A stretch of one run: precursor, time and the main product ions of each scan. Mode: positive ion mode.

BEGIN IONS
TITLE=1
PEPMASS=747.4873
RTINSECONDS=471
98.985 10
118.087 9
227.197 44
229.210 12
241.150 14
241.180 32
242.181 15
280.157 9
365.067 11
365.136 41
366.124 35
379.249 11
402.239 9
417.278 9
423.243 12
471.244 10
635.346 13
744.420 14
744.495 41
745.308 9
745.500 68
747.479 100
END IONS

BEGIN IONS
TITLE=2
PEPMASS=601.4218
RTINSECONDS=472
98.977 3
123.075 3
171.138 5
200.104 3
227.213 3
255.223 4
271.202 3
280.691 3
283.251 3
298.286 3
331.172 3
365.118 3
366.135 3
395.342 3
423.256 3
445.186 3
527.191 4
581.428 3
598.358 3
598.440 4
599.404 5
601.426 100
END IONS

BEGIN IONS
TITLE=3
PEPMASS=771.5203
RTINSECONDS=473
98.973 10
98.983 8
166.092 8
171.132 10
185.153 31
186.162 10
190.121 8
199.176 9
213.184 14
227.198 24
228.199 11
245.072 8
254.218 9
255.224 21
283.264 15
284.245 11
393.318 14
768.546 8
769.407 10
769.455 17
769.569 13
771.522 100
END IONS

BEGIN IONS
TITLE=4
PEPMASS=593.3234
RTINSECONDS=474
155.940 8
171.084 8
171.141 12
179.131 7
191.174 7
193.121 7
255.199 8
277.176 7
283.262 11
295.188 9
309.173 8
309.282 12
310.272 7
423.279 10
481.203 7
529.411 7
535.256 9
537.249 38
591.250 7
591.372 19
591.462 7
593.323 100
END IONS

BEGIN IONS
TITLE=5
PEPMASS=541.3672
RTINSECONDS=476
145.089 6
185.120 10
227.008 10
256.233 9
330.313 13
371.237 14
395.267 6
397.240 9
399.183 9
423.243 8
423.276 10
425.279 5
471.276 7
504.520 6
519.192 15
521.433 11
523.397 8
538.289 12
538.406 5
539.370 11
539.410 5
541.372 100
END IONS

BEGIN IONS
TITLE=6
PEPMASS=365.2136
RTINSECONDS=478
131.078 3
145.128 3
159.142 7
167.161 3
171.160 3
173.140 3
173.167 3
198.221 2
203.176 3
225.205 3
233.294 1
241.250 6
243.156 5
255.259 3
259.305 2
271.304 2
311.327 2
336.952 4
349.375 3
361.397 2
363.261 3
365.212 100
END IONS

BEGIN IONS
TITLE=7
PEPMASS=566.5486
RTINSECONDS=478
97.070 6
129.072 7
133.116 8
164.156 10
189.150 7
193.148 7
227.249 7
255.289 7
257.149 8
271.248 8
277.250 7
283.244 9
283.324 100
284.325 42
289.165 7
292.204 7
387.296 11
401.361 7
521.517 10
523.489 7
553.412 7
563.526 10
END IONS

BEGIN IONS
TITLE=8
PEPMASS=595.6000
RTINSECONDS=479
95.121 3
173.069 4
197.242 3
213.097 3
215.160 4
225.281 3
227.278 5
228.288 3
229.235 3
271.339 3
293.335 3
310.374 3
318.083 3
318.357 2
421.189 4
465.420 4
527.281 3
539.486 4
539.532 5
593.579 5
593.651 6
595.603 100
END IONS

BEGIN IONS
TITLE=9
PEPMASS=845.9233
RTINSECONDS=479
99.013 8
99.086 8
171.206 32
181.208 8
193.100 8
199.249 17
288.128 8
365.296 11
398.404 8
475.481 9
544.169 9
619.721 8
621.597 13
677.700 18
808.249 9
808.340 26
829.881 8
841.930 12
842.938 20
843.842 14
843.904 18
845.923 100
END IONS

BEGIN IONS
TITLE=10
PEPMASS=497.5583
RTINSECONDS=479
131.141 24
165.092 20
189.227 33
194.060 17
207.190 15
244.052 10
257.091 43
257.141 27
313.212 100
314.220 53
321.167 29
337.207 24
367.272 20
426.418 25
453.520 21
477.543 38
491.429 33
495.402 10
END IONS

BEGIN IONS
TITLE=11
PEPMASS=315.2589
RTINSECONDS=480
105.080 22
149.078 7
149.100 12
149.122 100
152.065 2
153.043 2
174.168 11
313.331 8
313.367 6
END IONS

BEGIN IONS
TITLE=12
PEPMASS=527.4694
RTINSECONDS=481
183.141 5
187.191 4
201.212 6
209.166 7
225.227 3
227.250 5
243.178 3
248.181 3
252.172 5
253.197 4
271.294 5
288.210 4
319.318 4
381.259 3
389.276 3
389.372 5
507.521 4
511.483 4
524.152 3
524.483 4
525.491 12
527.470 100
END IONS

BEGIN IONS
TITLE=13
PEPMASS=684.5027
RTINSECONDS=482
133.086 6
173.045 6
183.024 5
227.127 6
255.234 10
257.117 6
265.023 6
269.173 5
303.041 5
333.047 6
378.186 5
381.108 6
425.240 5
426.150 5
456.281 5
639.975 6
664.427 5
669.486 7
681.462 6
682.052 6
682.522 8
684.495 100
END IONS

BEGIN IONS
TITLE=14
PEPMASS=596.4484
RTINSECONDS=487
120.093 2
127.067 2
174.118 2
177.117 4
199.167 2
221.132 1
221.141 2
227.201 4
228.197 1
255.222 2
256.234 1
277.222 2
311.294 15
312.240 1
312.287 2
312.303 2
355.260 2
396.178 1
458.974 1
593.486 1
594.439 3
596.449 100
END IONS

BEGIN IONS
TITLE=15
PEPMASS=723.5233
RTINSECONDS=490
171.137 96
172.140 11
173.144 1
183.174 1
199.166 3
227.199 100
228.204 17
229.208 2
255.234 2
271.223 1
303.215 2
311.291 4
359.280 3
403.309 1
END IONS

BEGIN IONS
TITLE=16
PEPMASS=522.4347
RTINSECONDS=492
95.089 6
158.980 7
169.119 7
177.166 4
199.168 6
282.278 4
283.273 5
289.237 4
311.293 100
312.227 4
312.273 10
312.303 23
359.275 5
360.260 5
461.353 11
462.385 4
505.369 12
505.408 4
505.441 5
506.362 6
506.399 4
520.300 5
END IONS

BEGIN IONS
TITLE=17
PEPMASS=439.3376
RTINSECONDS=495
95.052 9
98.988 37
133.088 15
227.179 9
227.208 18
239.132 20
247.118 9
261.134 9
361.329 9
379.285 31
380.304 11
401.297 8
419.334 7
423.342 7
423.390 12
437.232 11
439.341 100
END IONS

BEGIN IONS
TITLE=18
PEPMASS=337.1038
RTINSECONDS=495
109.067 12
109.109 10
121.106 11
165.067 10
226.210 15
263.173 9
303.290 6
321.287 12
335.097 10
335.305 7
335.351 7
337.099 100
END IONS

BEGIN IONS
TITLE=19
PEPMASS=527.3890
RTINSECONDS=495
83.088 5
170.156 6
193.128 6
198.177 5
199.168 5
228.137 5
245.136 11
285.266 5
296.238 5
313.185 5
341.306 18
385.660 5
393.292 5
408.299 5
451.257 6
451.370 7
509.386 5
511.348 7
511.408 17
512.401 6
525.382 13
527.387 100
END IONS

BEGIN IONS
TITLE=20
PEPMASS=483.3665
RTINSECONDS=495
113.060 11
137.091 8
163.072 8
163.112 4
218.145 5
226.216 5
393.312 5
441.353 2
481.360 3
481.383 4
483.365 100
END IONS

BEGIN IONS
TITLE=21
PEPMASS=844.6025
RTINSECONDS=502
116.084 4
163.089 4
167.099 4
178.095 4
218.210 5
225.183 6
255.236 5
275.233 5
323.274 5
341.283 5
433.260 4
501.302 9
529.399 4
615.410 4
630.430 4
807.520 4
808.003 5
841.517 9
841.561 13
842.034 6
842.571 6
844.591 100
END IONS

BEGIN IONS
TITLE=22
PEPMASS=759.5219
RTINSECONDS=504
98.990 5
107.071 4
151.117 4
157.122 4
197.112 4
215.156 3
227.196 5
228.206 4
242.149 4
283.219 4
327.166 3
365.071 4
365.139 14
366.119 13
559.322 4
755.481 4
755.521 7
756.360 4
756.565 48
757.387 8
757.548 65
759.521 100
END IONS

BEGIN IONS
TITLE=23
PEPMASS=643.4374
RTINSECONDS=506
223.020 19
227.131 20
227.201 57
228.198 18
235.096 17
238.145 16
253.190 17
291.227 14
303.229 19
304.212 18
312.275 15
317.154 13
319.183 22
327.179 13
385.227 13
424.211 23
455.138 17
481.305 17
511.282 15
640.442 14
641.455 45
643.440 100
END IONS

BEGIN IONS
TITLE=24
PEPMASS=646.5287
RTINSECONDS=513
88.075 9
198.184 12
226.153 9
226.215 100
227.201 19
229.160 9
254.243 8
255.225 13
282.277 23
299.243 11
313.175 8
314.274 8
446.346 9
447.353 9
481.241 9
496.415 8
501.332 8
508.409 9
602.203 8
644.408 8
644.500 8
646.527 52
END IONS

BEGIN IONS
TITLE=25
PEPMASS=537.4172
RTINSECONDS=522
151.101 21
179.074 21
215.142 19
226.168 21
232.008 28
233.803 22
250.254 25
255.149 100
273.147 21
283.195 28
283.276 20
324.293 22
339.244 22
340.305 19
373.088 24
435.299 18
489.682 19
521.369 20
522.374 19
534.454 19
535.346 36
535.412 21
END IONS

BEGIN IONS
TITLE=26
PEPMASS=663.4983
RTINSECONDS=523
143.100 20
171.130 48
172.141 22
175.062 9
199.138 11
199.170 100
200.179 8
227.176 17
227.201 57
228.204 15
231.153 7
243.187 6
255.230 47
263.273 7
283.227 7
283.266 32
284.254 6
371.175 6
503.312 7
660.474 9
661.465 14
663.505 10
END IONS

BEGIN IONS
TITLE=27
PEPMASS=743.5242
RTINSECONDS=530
115.070 13
147.119 8
171.146 7
173.067 7
175.125 7
176.132 6
245.146 6
275.104 8
311.285 11
349.173 7
353.342 25
457.268 8
515.246 8
725.571 9
740.474 12
740.523 18
740.560 23
741.251 8
741.429 12
741.466 15
741.513 21
743.525 100
END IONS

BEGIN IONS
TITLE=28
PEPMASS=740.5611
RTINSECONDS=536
115.057 11
115.078 9
117.060 9
117.085 9
123.079 8
133.089 8
163.079 7
173.147 7
175.138 17
226.214 6
227.209 7
233.135 8
251.192 8
255.228 7
286.138 9
291.215 20
330.223 10
367.270 8
433.247 7
549.426 7
600.453 7
740.552 100
END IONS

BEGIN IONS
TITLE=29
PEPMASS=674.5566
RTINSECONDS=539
183.109 9
187.116 7
198.187 48
199.150 7
199.178 10
226.214 100
227.123 10
227.212 16
254.245 88
255.104 7
255.210 22
255.255 12
282.198 8
283.264 27
284.265 8
395.349 9
430.373 9
436.324 10
492.408 7
568.439 7
656.480 7
674.555 85
END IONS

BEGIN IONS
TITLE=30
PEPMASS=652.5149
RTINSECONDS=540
107.864 2
171.129 2
175.109 1
227.185 2
227.226 2
254.193 2
255.225 2
282.223 2
295.079 2
313.183 3
337.102 2
359.260 1
371.242 5
372.248 5
380.255 2
395.379 1
397.239 1
425.318 1
523.409 1
642.259 1
644.512 1
652.512 100
END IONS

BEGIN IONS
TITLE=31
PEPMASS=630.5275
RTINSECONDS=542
115.117 16
117.088 35
173.157 45
186.084 22
198.177 42
226.218 100
227.194 46
231.198 18
243.176 24
254.251 48
255.236 28
281.208 16
282.249 21
282.283 26
283.263 17
311.225 26
323.290 27
324.302 27
420.311 16
561.389 24
610.460 17
630.519 69
END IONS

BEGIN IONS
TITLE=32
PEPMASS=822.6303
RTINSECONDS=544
143.105 6
149.124 6
171.140 59
175.128 12
199.170 8
200.171 7
225.172 8
227.135 6
227.198 100
228.203 28
256.231 10
309.276 65
310.270 10
311.297 7
334.275 6
354.294 7
487.252 6
757.544 8
809.370 6
819.612 16
820.560 6
822.629 29
END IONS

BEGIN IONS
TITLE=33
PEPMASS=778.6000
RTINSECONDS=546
171.137 56
172.141 8
199.173 7
227.198 100
228.154 5
228.203 15
229.193 5
255.233 4
283.273 5
284.266 3
291.215 4
303.214 3
309.277 45
310.275 7
353.298 3
359.277 4
693.998 4
713.510 6
775.503 3
775.596 3
776.526 4
778.595 32
END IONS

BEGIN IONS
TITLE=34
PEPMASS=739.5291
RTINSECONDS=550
115.113 4
171.130 3
172.143 3
199.165 3
227.199 18
228.153 3
228.209 9
255.230 5
283.256 3
283.270 3
309.270 3
349.250 3
411.365 3
426.305 3
458.279 3
525.280 3
595.427 4
669.477 6
670.480 5
735.581 3
736.562 3
739.528 100
END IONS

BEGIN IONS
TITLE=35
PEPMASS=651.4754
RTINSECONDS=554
167.110 3
172.141 4
195.107 2
199.160 2
227.204 7
228.210 3
311.232 2
311.293 2
337.039 2
337.102 35
338.110 9
355.323 2
365.149 3
369.214 2
430.483 3
465.176 2
620.991 2
629.355 3
648.429 3
649.335 2
649.465 6
651.474 100
END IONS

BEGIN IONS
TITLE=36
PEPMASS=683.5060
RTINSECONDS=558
81.025 15
101.077 13
115.112 48
157.128 16
172.140 13
173.154 100
231.195 44
234.182 12
250.197 17
255.234 27
286.105 15
338.094 13
365.121 31
366.139 30
367.128 17
383.962 15
385.290 12
424.294 11
429.286 14
441.284 19
663.465 12
681.422 12
END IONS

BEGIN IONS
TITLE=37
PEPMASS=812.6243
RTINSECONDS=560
197.040 4
199.166 3
227.013 3
255.219 5
256.235 6
260.177 4
267.264 4
319.267 3
371.200 4
375.257 4
377.213 3
447.461 4
466.306 3
533.395 6
562.386 4
563.376 9
620.420 3
733.494 4
799.591 4
809.644 3
810.565 5
812.623 100
END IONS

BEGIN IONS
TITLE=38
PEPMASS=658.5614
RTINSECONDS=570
195.137 12
198.187 44
199.195 13
226.210 100
227.201 29
227.215 28
232.187 15
252.257 15
254.249 39
283.259 13
283.286 19
310.311 23
311.312 17
342.877 12
387.328 12
392.305 18
420.324 20
655.400 11
655.500 22
655.535 38
656.514 63
657.029 15
END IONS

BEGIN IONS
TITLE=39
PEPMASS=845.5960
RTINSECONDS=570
211.176 6
216.172 5
227.165 5
227.201 6
228.206 9
241.089 5
441.215 5
703.437 5
785.565 22
786.569 24
786.620 6
787.533 6
787.567 10
841.525 5
841.591 8
842.594 8
842.654 7
843.520 12
843.563 13
843.609 12
843.697 5
845.590 100
END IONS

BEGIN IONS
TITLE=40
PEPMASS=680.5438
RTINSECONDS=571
173.162 5
199.159 5
227.200 60
228.201 40
229.187 8
229.212 12
255.229 42
256.232 37
257.242 8
258.240 7
271.228 5
283.267 5
319.044 4
337.116 12
338.017 5
365.136 26
366.141 11
389.315 5
523.423 5
597.953 6
678.568 6
680.537 100
END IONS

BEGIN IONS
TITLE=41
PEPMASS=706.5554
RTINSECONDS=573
102.090 1
116.976 2
117.094 5
171.143 1
173.108 1
173.153 2
191.167 2
224.942 1
227.126 2
227.196 13
228.197 2
233.179 4
337.081 2
337.103 2
349.261 2
365.136 12
366.116 3
411.360 2
447.296 1
603.416 2
703.528 2
706.556 100
END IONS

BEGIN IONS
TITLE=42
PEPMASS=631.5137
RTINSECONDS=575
104.008 2
199.119 2
199.170 8
227.060 2
227.106 2
227.152 8
227.200 75
228.204 19
255.125 2
255.232 100
256.234 14
257.229 3
257.252 2
283.220 3
283.261 10
284.261 3
317.165 6
318.166 2
387.324 2
629.372 2
629.409 2
629.476 4
END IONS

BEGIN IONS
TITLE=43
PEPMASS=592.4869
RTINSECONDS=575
161.135 3
191.108 3
217.194 3
283.253 6
284.246 4
307.306 3
314.273 3
365.107 5
380.848 3
423.286 3
473.331 2
514.483 2
575.489 3
587.472 2
589.397 5
589.890 4
590.394 4
590.439 5
592.478 100
END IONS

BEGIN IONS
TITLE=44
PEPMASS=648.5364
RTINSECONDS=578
171.140 15
219.101 7
227.202 85
228.204 25
255.142 5
255.185 6
255.228 99
256.232 15
257.237 9
264.264 6
283.244 5
283.265 6
297.073 5
297.283 5
311.292 14
337.017 7
337.103 100
338.105 10
485.315 6
631.511 10
633.369 5
648.540 43
END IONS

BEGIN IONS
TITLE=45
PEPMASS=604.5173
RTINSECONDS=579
163.146 2
171.216 3
197.119 4
199.090 4
199.154 11
201.173 3
227.201 88
228.200 22
229.208 2
238.918 2
255.232 100
256.233 19
283.224 4
283.265 19
284.266 3
311.289 6
365.135 3
409.207 3
478.201 2
587.532 3
601.365 2
602.485 2
END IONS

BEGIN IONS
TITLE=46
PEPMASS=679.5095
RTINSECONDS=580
107.965 6
133.092 6
227.213 5
255.246 7
337.101 37
338.110 11
365.136 100
366.075 6
366.140 39
401.096 5
449.310 5
481.296 8
481.322 6
597.945 4
609.463 6
610.482 6
618.508 4
659.496 7
677.423 5
677.495 7
677.547 7
679.512 64
END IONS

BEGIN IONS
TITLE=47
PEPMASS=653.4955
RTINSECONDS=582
225.119 1
227.196 2
252.251 2
311.279 2
315.141 2
323.299 3
336.998 1
337.105 35
338.078 6
338.105 9
339.118 4
343.192 2
354.939 1
395.363 3
425.279 2
435.345 2
453.327 3
588.332 2
590.592 2
595.444 2
650.477 2
653.494 100
END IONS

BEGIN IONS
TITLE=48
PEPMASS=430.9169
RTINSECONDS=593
158.963 12
165.169 7
226.956 100
227.171 3
227.956 3
230.754 2
233.079 6
243.948 6
293.041 6
294.892 1
294.939 13
296.014 8
315.123 3
362.896 5
365.132 17
365.981 4
429.295 10
END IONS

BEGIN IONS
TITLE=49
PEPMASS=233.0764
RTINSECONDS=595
190.947 100
192.118 71
END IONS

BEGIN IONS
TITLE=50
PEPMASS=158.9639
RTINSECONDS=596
90.976 100
158.965 25
END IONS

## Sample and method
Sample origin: Homo sapiens
MS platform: maXis
Study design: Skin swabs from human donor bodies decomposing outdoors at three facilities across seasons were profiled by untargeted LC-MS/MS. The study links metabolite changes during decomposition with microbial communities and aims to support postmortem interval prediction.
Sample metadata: clinical group: deceased; method: reverse phase C18, positive ESI, maXis II; extract: 80% methanol; treatment: decomposition of donor body outdoors; material: skin swab
Study: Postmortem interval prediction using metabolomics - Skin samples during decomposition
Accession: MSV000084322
